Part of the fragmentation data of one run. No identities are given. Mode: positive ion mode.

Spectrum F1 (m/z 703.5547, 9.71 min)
#peak_mz	rel. int.
703.9094	11
703.5556	999

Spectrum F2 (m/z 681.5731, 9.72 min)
#peak_mz	rel. int.
316.3026	116
315.2994	523
258.2589	118
257.2555	612
213.2279	116
169.2003	267
147.1061	325
131.1107	377
117.0948	139
113.1363	151
99.1204	117
89.0631	999
85.1046	279
71.0889	123

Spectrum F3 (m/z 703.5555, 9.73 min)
#peak_mz	rel. int.
704.0015	8
703.9098	14
703.5562	999

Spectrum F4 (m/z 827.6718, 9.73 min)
#peak_mz	rel. int.
301.2831	197
258.2589	183
257.2556	999
235.1614	122
213.2281	272
177.1175	499
175.1385	127
169.2004	425
133.0902	123
131.1106	243
117.0948	208
113.1361	162
89.0630	550
85.1046	197

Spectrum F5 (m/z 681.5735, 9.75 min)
#peak_mz	rel. int.
316.3027	113
315.2996	516
257.2557	599
213.2283	113
169.2005	246
147.1061	305
131.1108	396
117.0950	125
113.1363	140
99.1203	114
89.0632	999
87.0476	117
85.1047	288
71.0890	132

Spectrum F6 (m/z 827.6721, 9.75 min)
#peak_mz	rel. int.
301.2833	189
258.2591	187
257.2556	999
235.1614	125
213.2283	268
177.1177	487
169.2004	438
133.0902	118
131.1108	233
117.0947	193
113.1363	161
99.1204	121
89.0630	563
85.1047	204

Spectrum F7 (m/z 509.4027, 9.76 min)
#peak_mz	rel. int.
177.1178	257
155.1037	47
134.0932	84
133.0897	999
131.0756	61
124.0847	143
117.0945	70
102.0709	137
90.0671	48
89.0631	539
87.0476	61
85.1050	79
80.0587	100
73.0329	67

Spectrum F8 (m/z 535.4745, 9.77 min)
#peak_mz	rel. int.
285.2881	271
227.2442	255
175.1380	77
169.2009	270
127.1526	147
117.0947	486
113.1363	234
111.1204	67
99.1205	199
97.1046	70
86.1083	80
85.1046	999
71.0890	442
59.0538	90

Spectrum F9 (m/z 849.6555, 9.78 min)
#peak_mz	rel. int.
849.6561	999

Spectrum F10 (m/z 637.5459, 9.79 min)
#peak_mz	rel. int.
329.3154	692
271.2716	769
241.2601	407
213.2283	462
197.2325	854
169.2000	721
141.1678	367
127.1523	529
117.0956	511
113.1362	468
103.0786	378
99.1202	435
89.0630	448
85.1046	999

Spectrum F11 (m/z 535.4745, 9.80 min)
#peak_mz	rel. int.
285.2879	204
227.2444	188
175.1385	72
169.2005	226
127.1520	152
117.0948	430
113.1364	202
111.1205	58
99.1205	195
97.1046	67
86.1081	69
85.1046	999
71.0890	453
59.0544	80

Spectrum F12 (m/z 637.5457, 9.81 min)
#peak_mz	rel. int.
329.3160	759
271.2718	855
241.2602	371
213.2283	485
197.2324	812
169.2007	802
141.1682	394
127.1522	534
117.0950	551
113.1362	541
103.0790	386
99.1206	404
89.0632	396
85.1046	999

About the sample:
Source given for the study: food metagenome
Mass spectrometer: maXis
Study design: Untargeted LC-MS/MS metabolomics of non-fermented liquid foods and beverages such as sauces, juices, milks and sodas, from the Global FoodOmics project. Samples are ethanol extracts of diverse food items, with blanks and a standard mix as controls.
Method: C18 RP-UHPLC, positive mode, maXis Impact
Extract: ethanol
Dataset: GFOP - Food - Plate8 normalLQ
Accession: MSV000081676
